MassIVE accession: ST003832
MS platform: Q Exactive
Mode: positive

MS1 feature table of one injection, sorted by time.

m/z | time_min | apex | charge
442.099 | 3.70 | 7.1e4 | -
208.154 | 3.70 | 7.0e4 | -
163.075 | 3.70 | 6.6e4 | -
304.113 | 3.70 | 6.0e4 | -
122.096 | 3.72 | 5.3e5 | -
180.078 | 3.72 | 3.8e5 | -
271.092 | 3.72 | 2.4e5 | -
366.120 | 3.72 | 2.0e5 | -
664.210 | 3.72 | 1.5e5 | -
646.181 | 3.72 | 9.0e4 | -
462.074 | 3.72 | 8.7e4 | -
394.097 | 3.72 | 7.3e4 | -
161.044 | 3.72 | 6.3e4 | -
410.146 | 3.72 | 6.2e4 | -
340.123 | 3.72 | 5.1e4 | -
72.044 | 3.75 | 2.3e5 | -
172.061 | 3.75 | 7.6e4 | -
365.123 | 3.75 | 7.2e4 | -
190.071 | 3.75 | 6.5e4 | -
572.163 | 3.75 | 6.4e4 | -
212.055 | 3.75 | 5.1e4 | -
214.071 | 3.77 | 1.2e5 | -
309.227 | 3.77 | 8.7e4 | -
632.183 | 3.80 | 2.6e5 | -
180.151 | 3.80 | 1.6e5 | -
126.055 | 3.80 | 1.2e5 | -
393.131 | 3.80 | 9.5e4 | -
147.055 | 3.80 | 8.8e4 | -
180.079 | 3.82 | 4.2e5 | -
72.044 | 3.82 | 2.8e5 | -
84.508 | 3.82 | 1.2e5 | -
74.060 | 3.82 | 1.0e5 | -
231.124 | 3.82 | 6.4e4 | -
574.178 | 3.85 | 7.8e4 | -
173.056 | 3.85 | 7.3e4 | -
158.190 | 3.85 | 6.4e4 | -
87.399 | 3.85 | 6.1e4 | -
248.076 | 3.87 | 1.9e5 | -
215.103 | 3.87 | 1.8e5 | -
139.087 | 3.87 | 1.6e5 | -
152.057 | 3.87 | 9.7e4 | -
114.055 | 3.87 | 9.6e4 | -
158.094 | 3.87 | 9.6e4 | -
368.136 | 3.87 | 9.2e4 | -
200.092 | 3.87 | 8.5e4 | -
384.130 | 3.87 | 7.2e4 | -
477.044 | 3.90 | 1.0e5 | -
745.592 | 3.90 | 9.9e4 | -
283.034 | 3.90 | 7.9e4 | -
672.176 | 3.90 | 6.6e4 | -
504.172 | 3.92 | 1.5e5 | -
218.066 | 3.92 | 1.2e5 | -
99.055 | 3.92 | 7.0e4 | -
905.592 | 3.95 | 8.5e4 | -
488.105 | 3.95 | 8.3e4 | -
441.125 | 3.95 | 6.7e4 | -
627.533 | 3.95 | 6.4e4 | -
371.315 | 3.95 | 5.4e4 | -
650.194 | 3.97 | 2.4e5 | 1
181.084 | 3.97 | 2.2e5 | -
284.060 | 3.97 | 1.8e5 | -
206.083 | 3.97 | 1.3e5 | -
440.108 | 3.97 | 8.7e4 | -
657.180 | 3.97 | 8.4e4 | -
565.166 | 3.97 | 8.2e4 | -
296.131 | 3.97 | 7.6e4 | -
509.071 | 3.99 | 2.1e5 | -
180.023 | 3.99 | 1.8e5 | -
84.508 | 3.99 | 1.7e5 | -
386.073 | 3.99 | 1.6e5 | -
233.046 | 3.99 | 1.6e5 | -
356.135 | 3.99 | 1.4e5 | -
145.030 | 3.99 | 1.3e5 | -
462.074 | 3.99 | 1.2e5 | -
84.044 | 3.99 | 9.7e4 | -
87.399 | 3.99 | 9.2e4 | -
602.240 | 3.99 | 8.6e4 | -
90.091 | 3.99 | 8.3e4 | -
414.141 | 3.99 | 7.4e4 | -
86.060 | 3.99 | 6.1e4 | -
949.165 | 3.99 | 5.7e4 | -
176.139 | 3.99 | 5.2e4 | -
766.535 | 4.02 | 1.8e5 | -
88.039 | 4.02 | 9.6e4 | -
163.079 | 4.02 | 7.5e4 | -
139.053 | 4.02 | 6.4e4 | -
544.168 | 4.04 | 8.9e4 | -
394.114 | 4.04 | 8.7e4 | -
791.561 | 4.04 | 8.6e4 | -
748.613 | 4.04 | 7.8e4 | -
387.070 | 4.07 | 5.0e5 | -
180.079 | 4.07 | 3.9e5 | -
136.056 | 4.07 | 1.2e5 | -
720.587 | 4.07 | 1.0e5 | -
461.070 | 4.09 | 5.5e5 | -
118.066 | 4.09 | 3.0e5 | -
198.077 | 4.09 | 1.1e5 | -
430.099 | 4.09 | 1.1e5 | -
367.134 | 4.09 | 8.9e4 | -
112.039 | 4.09 | 7.9e4 | -
419.097 | 4.09 | 7.2e4 | -
434.312 | 4.12 | 3.4e5 | -
180.080 | 4.12 | 2.8e5 | -
569.211 | 4.12 | 1.9e5 | -
403.066 | 4.12 | 1.8e5 | -
814.629 | 4.12 | 1.6e5 | -
180.149 | 4.12 | 1.4e5 | -
586.225 | 4.12 | 1.4e5 | -
481.195 | 4.12 | 1.3e5 | -
180.066 | 4.12 | 1.2e5 | -
421.078 | 4.12 | 1.1e5 | -
496.127 | 4.12 | 1.0e5 | -
725.530 | 4.12 | 9.2e4 | -
156.066 | 4.12 | 6.4e4 | -
587.221 | 4.14 | 4.3e5 | -
167.045 | 4.14 | 1.6e5 | -
460.074 | 4.14 | 1.5e5 | -
767.575 | 4.14 | 1.5e5 | -
287.087 | 4.14 | 1.2e5 | -
133.077 | 4.14 | 1.2e5 | -
126.066 | 4.14 | 1.1e5 | -
306.129 | 4.14 | 9.6e4 | -
296.097 | 4.14 | 8.8e4 | -
157.013 | 4.14 | 8.5e4 | -
748.577 | 4.14 | 7.6e4 | -
721.141 | 4.14 | 6.9e4 | -
81.394 | 4.14 | 6.5e4 | -
492.100 | 4.17 | 3.5e5 | -
196.083 | 4.17 | 3.1e5 | -
756.551 | 4.17 | 1.7e5 | -
320.030 | 4.17 | 1.3e5 | -
674.174 | 4.17 | 1.0e5 | -
530.079 | 4.17 | 9.4e4 | -
793.591 | 4.17 | 7.9e4 | -
171.029 | 4.17 | 7.7e4 | -
266.087 | 4.17 | 7.1e4 | -
173.092 | 4.19 | 5.4e5 | -
439.108 | 4.19 | 4.7e5 | -
453.103 | 4.19 | 1.4e5 | -
137.035 | 4.19 | 1.3e5 | -
87.399 | 4.19 | 9.9e4 | -
815.633 | 4.19 | 8.5e4 | -
412.111 | 4.19 | 8.5e4 | -
160.097 | 4.19 | 8.1e4 | -
675.541 | 4.19 | 7.2e4 | -
425.108 | 4.22 | 5.7e5 | -
441.139 | 4.22 | 4.4e5 | -
618.167 | 4.22 | 2.2e5 | -
144.066 | 4.22 | 1.5e5 | -
491.081 | 4.22 | 1.4e5 | -
833.587 | 4.22 | 1.3e5 | -
700.153 | 4.22 | 1.3e5 | -
310.093 | 4.22 | 1.0e5 | -
159.040 | 4.22 | 9.8e4 | -
632.147 | 4.22 | 9.2e4 | -
472.111 | 4.22 | 9.2e4 | -
420.318 | 4.22 | 9.1e4 | -
400.243 | 4.22 | 7.2e4 | -
616.152 | 4.22 | 7.0e4 | -
791.561 | 4.22 | 7.0e4 | -
139.050 | 4.24 | 1.3e5 | -
280.102 | 4.24 | 1.3e5 | -
506.171 | 4.24 | 1.0e5 | -
723.120 | 4.24 | 9.5e4 | -
187.041 | 4.24 | 9.3e4 | -
420.094 | 4.27 | 2.1e5 | -
189.039 | 4.27 | 1.9e5 | -
485.129 | 4.27 | 1.5e5 | -
412.089 | 4.27 | 1.3e5 | -
317.098 | 4.27 | 1.2e5 | -
262.092 | 4.27 | 1.2e5 | -
245.076 | 4.27 | 9.8e4 | -
568.130 | 4.27 | 9.3e4 | -
236.113 | 4.27 | 9.0e4 | -
176.071 | 4.29 | 1.7e5 | -
191.066 | 4.29 | 1.1e5 | -
572.162 | 4.29 | 1.1e5 | -
451.123 | 4.29 | 9.9e4 | -
262.111 | 4.29 | 9.9e4 | -
424.109 | 4.29 | 9.7e4 | -
574.069 | 4.29 | 9.3e4 | -
158.190 | 4.29 | 8.1e4 | -
276.071 | 4.29 | 7.2e4 | -
486.126 | 4.32 | 5.5e5 | -
311.037 | 4.32 | 2.0e5 | -
347.077 | 4.32 | 2.0e5 | -
467.132 | 4.32 | 1.8e5 | -
474.053 | 4.32 | 1.7e5 | -
256.102 | 4.32 | 1.3e5 | -
347.108 | 4.34 | 2.4e5 | -
431.060 | 4.34 | 2.2e5 | -
500.141 | 4.34 | 1.9e5 | -
290.086 | 4.34 | 1.9e5 | -
440.084 | 4.34 | 1.8e5 | -
330.118 | 4.34 | 1.4e5 | -
156.029 | 4.34 | 1.1e5 | -
338.107 | 4.34 | 9.3e4 | -
160.043 | 4.37 | 3.8e5 | -
468.115 | 4.37 | 3.1e5 | -
393.159 | 4.37 | 1.9e5 | -
556.131 | 4.37 | 1.5e5 | -
382.078 | 4.37 | 1.2e5 | -
375.072 | 4.37 | 1.1e5 | -
290.123 | 4.37 | 1.1e5 | -
406.078 | 4.37 | 1.1e5 | -
266.067 | 4.37 | 1.0e5 | -
465.151 | 4.37 | 9.5e4 | -
768.588 | 4.39 | 5.0e5 | -
511.121 | 4.39 | 4.8e5 | 1
241.154 | 4.39 | 4.2e5 | -
344.044 | 4.39 | 3.8e5 | -
245.095 | 4.39 | 3.7e5 | -
454.099 | 4.39 | 3.4e5 | -
510.124 | 4.39 | 3.0e5 | -
221.121 | 4.39 | 2.4e5 | -
491.024 | 4.39 | 2.2e5 | -
261.000 | 4.39 | 2.0e5 | -
215.139 | 4.39 | 1.6e5 | -
807.571 | 4.39 | 1.4e5 | -
497.142 | 4.39 | 1.4e5 | -
193.083 | 4.39 | 1.1e5 | -
202.090 | 4.39 | 1.0e5 | -
228.123 | 4.39 | 1.0e5 | -
128.034 | 4.39 | 9.2e4 | -
472.097 | 4.41 | 2.5e5 | -
747.572 | 4.41 | 2.3e5 | -
707.540 | 4.41 | 2.3e5 | -
629.176 | 4.41 | 2.1e5 | -
529.169 | 4.41 | 2.0e5 | -
790.558 | 4.41 | 1.9e5 | 1
423.092 | 4.41 | 1.8e5 | -
645.221 | 4.41 | 1.7e5 | -
527.153 | 4.41 | 1.5e5 | -
745.556 | 4.41 | 1.4e5 | -
635.197 | 4.41 | 1.3e5 | -
143.034 | 4.41 | 1.3e5 | -
463.158 | 4.41 | 1.2e5 | -
87.399 | 4.41 | 1.2e5 | -
343.048 | 4.41 | 9.9e4 | -
321.081 | 4.41 | 9.0e4 | -
636.193 | 4.44 | 4.4e5 | 1
261.071 | 4.44 | 3.3e5 | -
785.587 | 4.44 | 3.0e5 | -
176.105 | 4.44 | 2.4e5 | -
780.551 | 4.44 | 2.4e5 | 1
574.157 | 4.44 | 2.3e5 | -
735.571 | 4.44 | 2.2e5 | -
813.617 | 4.44 | 1.8e5 | -
171.103 | 4.44 | 1.4e5 | -
780.588 | 4.44 | 1.1e5 | -
441.124 | 4.44 | 1.1e5 | -
836.614 | 4.46 | 3.1e5 | -
769.591 | 4.46 | 3.0e5 | -
772.583 | 4.46 | 2.5e5 | 1
540.195 | 4.46 | 2.4e5 | -
795.607 | 4.46 | 2.3e5 | -
617.149 | 4.46 | 2.3e5 | -
84.508 | 4.46 | 2.2e5 | -
175.116 | 4.46 | 2.1e5 | -
423.129 | 4.46 | 1.6e5 | -
596.184 | 4.46 | 1.6e5 | -
296.114 | 4.46 | 1.6e5 | -
904.589 | 4.46 | 1.5e5 | -
583.187 | 4.46 | 1.4e5 | -
796.582 | 4.46 | 1.4e5 | -
176.176 | 4.46 | 1.2e5 | -
388.123 | 4.46 | 1.2e5 | -
98.077 | 4.46 | 1.0e5 | -
862.625 | 4.46 | 9.0e4 | -
614.194 | 4.49 | 4.4e5 | -
111.081 | 4.49 | 4.1e5 | -
618.185 | 4.49 | 3.9e5 | -
584.184 | 4.49 | 3.7e5 | -
627.176 | 4.49 | 3.4e5 | -
718.573 | 4.49 | 3.3e5 | 1
140.079 | 4.49 | 3.1e5 | -
158.090 | 4.49 | 2.8e5 | -
834.600 | 4.49 | 2.7e5 | -
604.168 | 4.49 | 2.5e5 | -
774.598 | 4.49 | 2.4e5 | 1
184.073 | 4.49 | 2.2e5 | -
199.116 | 4.49 | 2.2e5 | -
590.189 | 4.49 | 2.0e5 | -
587.202 | 4.49 | 2.0e5 | -
398.150 | 4.49 | 1.8e5 | -
103.054 | 4.49 | 1.5e5 | -
530.169 | 4.49 | 1.5e5 | -
207.113 | 4.49 | 1.4e5 | -
718.537 | 4.49 | 1.3e5 | -
617.186 | 4.49 | 1.2e5 | -
716.557 | 4.49 | 1.2e5 | -
599.219 | 4.49 | 1.1e5 | -
546.163 | 4.49 | 8.5e4 | -
748.576 | 4.49 | 8.5e4 | -
600.216 | 4.51 | 2.9e5 | -
644.204 | 4.51 | 2.0e5 | -
131.049 | 4.51 | 1.8e5 | -
600.121 | 4.51 | 1.4e5 | -
149.060 | 4.51 | 1.3e5 | -
772.619 | 4.51 | 1.2e5 | -
706.537 | 4.54 | 4.6e5 | -
558.164 | 4.54 | 2.9e5 | -
730.537 | 4.54 | 2.6e5 | -
832.584 | 4.54 | 2.4e5 | -
790.621 | 4.54 | 2.3e5 | -
837.617 | 4.54 | 1.7e5 | -
701.557 | 4.54 | 1.6e5 | -
567.192 | 4.54 | 1.6e5 | -
152.108 | 4.54 | 1.5e5 | -
792.588 | 4.54 | 1.4e5 | -
377.087 | 4.54 | 1.3e5 | -
770.562 | 4.54 | 1.2e5 | -
774.634 | 4.54 | 1.2e5 | -
830.568 | 4.54 | 1.2e5 | -
794.567 | 4.54 | 1.1e5 | -
84.620 | 4.54 | 9.8e4 | -
450.141 | 4.54 | 8.4e4 | -
821.325 | 4.54 | 8.3e4 | -
81.394 | 4.54 | 7.9e4 | -
90.066 | 4.54 | 7.2e4 | -
568.189 | 4.56 | 5.2e5 | -
166.081 | 4.56 | 3.6e5 | -
217.140 | 4.56 | 3.3e5 | -
766.572 | 4.56 | 3.0e5 | -
813.683 | 4.56 | 2.0e5 | 1
174.107 | 4.56 | 1.8e5 | -
541.216 | 4.56 | 1.6e5 | -
835.602 | 4.56 | 1.6e5 | -
704.522 | 4.56 | 1.6e5 | 1
556.189 | 4.56 | 1.6e5 | -
838.627 | 4.56 | 1.6e5 | -
619.186 | 4.56 | 1.4e5 | -
770.599 | 4.56 | 1.3e5 | -
750.540 | 4.56 | 1.2e5 | -
229.154 | 4.56 | 1.1e5 | -
518.187 | 4.56 | 1.1e5 | -
856.581 | 4.56 | 1.1e5 | -
190.086 | 4.56 | 1.0e5 | -
483.162 | 4.56 | 9.2e4 | -
146.118 | 4.56 | 9.0e4 | -
176.122 | 4.59 | 3.3e5 | -
806.568 | 4.59 | 3.0e5 | -
627.212 | 4.59 | 2.2e5 | -
394.289 | 4.59 | 2.1e5 | -
510.212 | 4.59 | 1.9e5 | -
659.238 | 4.59 | 1.5e5 | -
634.177 | 4.59 | 1.3e5 | -
745.592 | 4.59 | 1.1e5 | -
283.121 | 4.59 | 1.0e5 | -
302.098 | 4.59 | 1.0e5 | -
145.030 | 4.61 | 1.6e5 | -
682.218 | 4.61 | 1.1e5 | -
731.540 | 4.61 | 1.1e5 | -
188.092 | 4.61 | 1.0e5 | -
192.108 | 4.61 | 9.9e4 | -
380.099 | 4.61 | 9.1e4 | -
114.073 | 4.61 | 7.7e4 | -
660.236 | 4.64 | 4.0e5 | -
511.158 | 4.64 | 3.5e5 | -
176.107 | 4.64 | 2.9e5 | -
543.184 | 4.64 | 2.5e5 | -
650.210 | 4.64 | 2.1e5 | -
577.176 | 4.64 | 1.5e5 | -
180.080 | 4.64 | 1.2e5 | -
290.123 | 4.64 | 9.5e4 | -
350.088 | 4.64 | 8.3e4 | -
411.113 | 4.66 | 4.6e5 | -
378.083 | 4.66 | 3.7e5 | -
155.056 | 4.66 | 2.3e5 | -
524.371 | 4.66 | 1.8e5 | -
629.213 | 4.66 | 1.7e5 | -
384.771 | 4.66 | 1.4e5 | -
496.340 | 4.66 | 1.4e5 | -
381.172 | 4.66 | 1.4e5 | -
158.101 | 4.66 | 1.3e5 | -
439.123 | 4.66 | 1.3e5 | -
176.175 | 4.66 | 1.2e5 | -
510.162 | 4.66 | 1.1e5 | -
214.071 | 4.66 | 1.0e5 | -
472.111 | 4.66 | 9.2e4 | -
500.184 | 4.66 | 8.9e4 | -
158.045 | 4.66 | 8.5e4 | -
301.102 | 4.66 | 7.1e4 | -
400.243 | 4.66 | 6.7e4 | -
354.103 | 4.69 | 1.4e5 | -
202.035 | 4.69 | 1.0e5 | -
205.051 | 4.71 | 1.5e5 | -
575.176 | 4.71 | 1.3e5 | -
332.133 | 4.71 | 9.3e4 | -
166.094 | 4.71 | 8.8e4 | -
527.200 | 4.71 | 8.6e4 | -
557.165 | 4.71 | 7.6e4 | -
289.102 | 4.74 | 3.1e5 | -
368.099 | 4.74 | 2.0e5 | -
171.048 | 4.74 | 1.9e5 | -
565.166 | 4.74 | 1.3e5 | -
234.061 | 4.74 | 1.2e5 | -
189.059 | 4.74 | 1.2e5 | -
183.076 | 4.74 | 1.2e5 | -
254.937 | 4.74 | 1.0e5 | -
